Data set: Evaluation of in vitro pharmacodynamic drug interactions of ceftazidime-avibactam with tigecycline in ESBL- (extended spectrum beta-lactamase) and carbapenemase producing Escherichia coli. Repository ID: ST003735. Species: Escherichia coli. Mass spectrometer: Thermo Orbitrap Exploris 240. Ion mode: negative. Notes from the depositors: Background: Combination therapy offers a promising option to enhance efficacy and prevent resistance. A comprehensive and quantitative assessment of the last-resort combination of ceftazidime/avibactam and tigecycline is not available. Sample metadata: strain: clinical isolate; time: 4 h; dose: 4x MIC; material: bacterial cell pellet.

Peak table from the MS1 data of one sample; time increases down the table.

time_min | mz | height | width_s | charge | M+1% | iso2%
3.84 | 61.018 | 2.1e6 | 3 | - | - | -
3.84 | 325.042 | 3.4e5 | 15 | - | - | -
3.84 | 156.991 | 3.1e5 | 18 | - | - | -
3.85 | 73.030 | 1.2e6 | 4 | - | - | -
3.85 | 147.066 | 2.2e5 | 53 | 1 | 8 | -
3.86 | 61.018 | 2.1e6 | 4 | - | - | -
3.86 | 193.073 | 7.5e4 | 14 | - | - | -
3.86 | 196.011 | 7.4e4 | 20 | - | - | -
3.87 | 132.868 | 5.8e5 | 6 | - | - | -
3.87 | 348.160 | 1.9e5 | 16 | 1 | 19 | -
3.87 | 215.140 | 1.2e5 | 16 | 1 | 15 | -
3.89 | 186.114 | 1.1e5 | 18 | - | - | -
3.93 | 73.030 | 1.1e6 | 8 | - | - | -
3.95 | 87.009 | 7.1e5 | 4 | - | - | -
3.95 | 130.088 | 1.1e5 | 11 | - | - | -
3.96 | 149.046 | 8.6e4 | 16 | - | - | -
3.97 | 65.015 | 5.1e5 | 29 | - | - | -
3.97 | 109.041 | 2.4e5 | 2 | - | - | -
3.97 | 91.030 | 1.6e5 | 3 | - | - | -
3.97 | 107.036 | 1.4e5 | 2 | - | - | -
3.97 | 145.052 | 1.3e5 | 2 | - | - | -
3.97 | 107.045 | 1.2e5 | 3 | - | - | -
3.97 | 132.057 | 1.2e5 | 2 | - | - | -
3.97 | 124.052 | 1.0e5 | 2 | - | - | -
3.97 | 130.041 | 9.0e4 | 2 | - | - | -
3.97 | 133.052 | 8.8e4 | 2 | - | - | -
3.97 | 92.025 | 8.6e4 | 2 | - | - | -
3.97 | 120.057 | 8.3e4 | 2 | - | - | -
3.98 | 156.991 | 3.3e5 | 9 | - | - | -
3.98 | 117.056 | 1.1e5 | 23 | 1 | 9 | -
3.99 | 87.009 | 1.3e6 | 3 | - | - | -
3.99 | 141.017 | 1.2e6 | 21 | - | - | -
4.01 | 326.209 | 1.2e5 | 19 | 1 | 22 | -
4.01 | 329.153 | 1.1e5 | 27 | - | - | -
4.04 | 132.868 | 5.2e5 | 12 | - | - | -
4.05 | 316.188 | 2.1e5 | 17 | 1 | 19 | -
4.06 | 61.018 | 2.0e6 | 3 | - | - | -
4.06 | 164.003 | 1.5e5 | 13 | 1 | 7 | -
4.09 | 106.041 | 8.8e5 | 4 | - | - | -
4.09 | 137.105 | 3.8e5 | 17 | - | - | -
4.11 | 61.018 | 2.1e6 | 4 | - | - | -
4.11 | 227.104 | 2.0e5 | 33 | - | - | -
4.12 | 236.953 | 9.0e4 | 34 | - | - | -
4.12 | 197.007 | 8.2e4 | 14 | - | - | -
4.15 | 60.018 | 9.7e4 | 5 | - | - | -
4.16 | 61.018 | 2.1e6 | 3 | - | - | -
4.16 | 194.906 | 3.1e5 | 31 | - | - | -
4.18 | 106.041 | 1.2e6 | 2 | 1 | 5 | -
4.19 | 304.979 | 9.9e4 | 34 | - | - | -
4.20 | 61.018 | 2.1e6 | 6 | - | - | -
4.22 | 283.069 | 3.2e5 | 13 | 1 | 13 | -
4.23 | 133.992 | 1.1e5 | 78 | - | - | -
4.25 | 132.868 | 5.7e5 | 6 | - | - | -
4.27 | 106.041 | 1.8e6 | 2 | 1 | 5 | -
4.27 | 109.041 | 1.6e5 | 3 | - | - | -
4.27 | 107.036 | 1.0e5 | 3 | - | - | -
4.27 | 124.052 | 9.1e4 | 3 | - | - | -
4.27 | 145.052 | 8.2e4 | 3 | - | - | -
4.27 | 132.057 | 8.0e4 | 3 | - | - | -
4.28 | 137.105 | 8.9e5 | 11 | - | - | -
4.28 | 130.088 | 3.7e5 | 11 | - | - | -
4.29 | 73.030 | 7.5e5 | 12 | - | - | -
4.30 | 65.015 | 3.2e5 | 4 | - | - | -
4.31 | 61.018 | 2.1e6 | 4 | - | - | -
4.31 | 160.936 | 7.9e4 | 48 | - | - | -
4.33 | 137.105 | 1.1e6 | 3 | - | - | -
4.36 | 132.868 | 6.0e5 | 7 | - | - | -
4.36 | 136.863 | 1.7e5 | 26 | - | - | -
4.36 | 365.051 | 9.3e4 | 11 | - | - | -
4.37 | 61.018 | 2.2e6 | 9 | - | - | -
4.37 | 330.070 | 3.8e5 | 11 | 1 | 11 | -
4.37 | 303.051 | 2.0e5 | 12 | - | - | -
4.39 | 217.018 | 1.1e5 | 9 | - | - | -
4.40 | 535.155 | 1.1e5 | 11 | - | - | -
4.41 | 349.077 | 1.5e5 | 13 | 1 | 15 | -
4.41 | 179.038 | 9.1e4 | 5 | - | - | -
4.46 | 65.015 | 3.7e5 | 7 | - | - | -
4.47 | 229.099 | 7.6e4 | 11 | - | - | -
4.50 | 106.041 | 7.1e5 | 2 | - | - | -
4.50 | 65.015 | 3.0e5 | 11 | - | - | -
4.50 | 60.019 | 1.1e5 | 2 | - | - | -
4.51 | 179.038 | 9.0e4 | 15 | - | - | -
4.51 | 262.128 | 8.5e4 | 16 | - | - | -
4.53 | 61.018 | 2.1e6 | 3 | - | - | -
4.53 | 241.120 | 2.1e5 | 14 | - | - | -
4.54 | 137.105 | 1.8e6 | 12 | - | - | -
4.55 | 261.125 | 5.9e5 | 16 | - | - | -
4.59 | 61.018 | 2.0e6 | 3 | - | - | -
4.59 | 259.076 | 2.5e5 | 14 | 1 | 12 | 5
4.60 | 136.863 | 1.8e5 | 9 | - | - | -
4.63 | 106.041 | 2.3e5 | 2 | - | - | -
4.66 | 61.018 | 2.1e6 | 6 | - | - | -
4.66 | 132.868 | 6.8e5 | 6 | - | - | -
4.66 | 221.801 | 7.5e4 | 39 | - | - | -
4.68 | 180.924 | 1.5e5 | 52 | - | - | -
4.69 | 136.863 | 1.7e5 | 4 | - | - | -
4.72 | 137.105 | 2.1e6 | 6 | - | - | -
4.72 | 168.837 | 2.0e5 | 17 | - | - | -
4.73 | 73.030 | 7.2e5 | 5 | - | - | -
4.73 | 115.040 | 3.0e5 | 10 | - | - | -
4.73 | 172.830 | 1.5e5 | 16 | - | - | -
4.74 | 61.018 | 2.1e6 | 7 | - | - | -
4.74 | 170.834 | 3.3e5 | 16 | - | - | -
4.76 | 61.018 | 2.1e6 | 2 | - | - | -
4.76 | 73.030 | 8.6e5 | 4 | - | - | -
4.76 | 136.863 | 1.5e5 | 4 | - | - | -
4.76 | 223.799 | 9.1e4 | 26 | - | - | -
4.78 | 266.090 | 9.7e4 | 11 | - | - | -
4.79 | 61.018 | 2.1e6 | 6 | - | - | -
4.79 | 115.040 | 4.1e5 | 7 | 1 | 6 | -
4.80 | 267.233 | 2.2e5 | 172 | - | - | -
4.82 | 103.040 | 3.7e5 | 13 | - | - | -
4.82 | 105.017 | 8.3e4 | 47 | - | - | -
4.83 | 73.030 | 8.8e5 | 5 | - | - | -
4.83 | 171.095 | 8.8e5 | 7 | - | - | -
4.83 | 65.015 | 3.4e5 | 27 | - | - | -
4.84 | 170.086 | 2.1e5 | 12 | - | - | -
4.85 | 169.089 | 1.0e6 | 4 | - | - | -
4.87 | 343.124 | 2.3e5 | 9 | 1 | 11 | -
4.87 | 136.863 | 1.2e5 | 6 | - | - | -
4.87 | 133.016 | 9.9e4 | 9 | - | - | -
4.88 | 103.040 | 3.8e5 | 9 | - | - | -
4.88 | 241.120 | 1.2e5 | 10 | - | - | -
4.88 | 170.061 | 1.2e5 | 7 | - | - | -
4.88 | 235.020 | 8.7e4 | 9 | - | - | -
4.89 | 359.098 | 1.4e5 | 8 | - | - | -
4.90 | 146.966 | 1.5e6 | 9 | - | - | -
4.90 | 268.178 | 1.2e5 | 12 | 1 | 17 | -
4.91 | 73.030 | 8.2e5 | 4 | - | - | -
4.91 | 170.087 | 3.0e5 | 7 | - | - | -
4.91 | 321.142 | 1.2e5 | 7 | - | - | -
4.91 | 170.121 | 1.1e5 | 4 | - | - | -
4.91 | 106.041 | 1.0e5 | 4 | - | - | -
4.92 | 255.070 | 3.5e5 | 16 | - | - | -
4.92 | 181.048 | 1.8e5 | 9 | - | - | -
4.92 | 346.054 | 8.5e4 | 11 | - | - | -
4.93 | 271.044 | 7.4e4 | 16 | - | - | -
4.94 | 423.182 | 9.6e4 | 10 | - | - | -
4.96 | 123.902 | 2.1e5 | 59 | - | - | -
4.97 | 61.018 | 2.2e6 | 3 | - | - | -
4.97 | 146.966 | 2.0e6 | 8 | - | - | -
4.97 | 61.988 | 2.2e5 | 5 | - | - | -
4.97 | 373.127 | 9.7e4 | 9 | - | - | -
4.97 | 328.081 | 9.6e4 | 14 | - | - | -
4.98 | 150.042 | 8.0e5 | 2 | - | - | -
4.98 | 170.833 | 3.5e5 | 6 | - | - | -
4.98 | 379.148 | 2.8e5 | 11 | - | - | -
4.98 | 246.075 | 9.7e4 | 14 | - | - | -
4.98 | 134.895 | 9.4e4 | 37 | - | - | -
4.98 | 179.038 | 9.0e4 | 23 | - | - | -
4.98 | 307.954 | 8.8e4 | 9 | - | - | -
4.99 | 169.089 | 1.7e6 | 11 | - | - | -
4.99 | 153.066 | 1.4e6 | 6 | - | - | -
4.99 | 132.868 | 8.1e5 | 7 | - | - | -
4.99 | 252.095 | 5.9e5 | 17 | 1 | 7 | -
4.99 | 363.174 | 4.6e5 | 11 | - | - | -
4.99 | 268.069 | 2.6e5 | 15 | - | - | -
4.99 | 290.100 | 2.5e5 | 8 | 1 | 13 | -
4.99 | 282.252 | 2.3e5 | 315 | - | - | -
4.99 | 136.863 | 2.1e5 | 12 | - | - | -
4.99 | 171.089 | 1.8e5 | 10 | - | - | -
4.99 | 376.154 | 1.8e5 | 12 | - | - | -
4.99 | 305.956 | 1.8e5 | 11 | - | - | -
4.99 | 312.104 | 1.7e5 | 15 | - | - | -
4.99 | 303.959 | 1.4e5 | 11 | - | - | -
4.99 | 357.153 | 1.2e5 | 12 | 1 | 20 | -
4.99 | 355.188 | 1.1e5 | 36 | - | - | -
4.99 | 228.051 | 9.8e4 | 20 | - | - | -
4.99 | 152.062 | 7.6e4 | 10 | - | - | -
5.00 | 170.122 | 1.8e5 | 7 | - | - | -
5.00 | 171.139 | 8.0e4 | 15 | - | - | -
5.00 | 461.150 | 7.8e4 | 8 | - | - | -
5.01 | 73.030 | 8.6e5 | 3 | - | - | -
5.01 | 227.104 | 7.6e5 | 10 | 1 | 12 | -
5.01 | 170.087 | 3.7e5 | 6 | - | - | -
5.01 | 170.096 | 3.1e5 | 4 | - | - | -
5.02 | 141.017 | 1.5e6 | 18 | - | - | -
5.04 | 106.041 | 1.9e5 | 3 | - | - | -
5.04 | 170.123 | 1.0e5 | 4 | - | - | -
5.06 | 170.833 | 5.2e5 | 3 | - | - | -
5.06 | 330.186 | 1.1e5 | 13 | - | - | -
5.08 | 61.018 | 2.0e6 | 4 | - | - | -
5.09 | 141.017 | 1.4e6 | 4 | - | - | -
5.09 | 281.249 | 1.1e6 | 342 | - | - | -
5.09 | 73.030 | 7.9e5 | 4 | - | - | -
5.12 | 136.863 | 1.6e5 | 12 | - | - | -
5.14 | 141.017 | 1.4e6 | 9 | - | - | -
5.14 | 179.038 | 7.8e4 | 6 | - | - | -
5.15 | 243.062 | 3.6e5 | 10 | - | - | -
5.18 | 137.083 | 1.0e5 | 7 | - | - | -
5.19 | 146.966 | 1.9e6 | 2 | - | - | -
5.19 | 65.015 | 2.6e5 | 21 | - | - | -
5.19 | 138.111 | 8.9e4 | 12 | - | - | -
5.20 | 61.018 | 2.0e6 | 5 | - | - | -
5.20 | 170.833 | 1.0e6 | 10 | 1 | 5 | -
5.20 | 295.094 | 1.4e5 | 14 | - | - | -
5.21 | 132.868 | 6.2e5 | 18 | - | - | -
5.21 | 235.082 | 2.6e5 | 14 | - | - | -
5.21 | 279.116 | 2.4e5 | 13 | 1 | 15 | -
5.21 | 231.135 | 1.7e5 | 28 | - | - | -
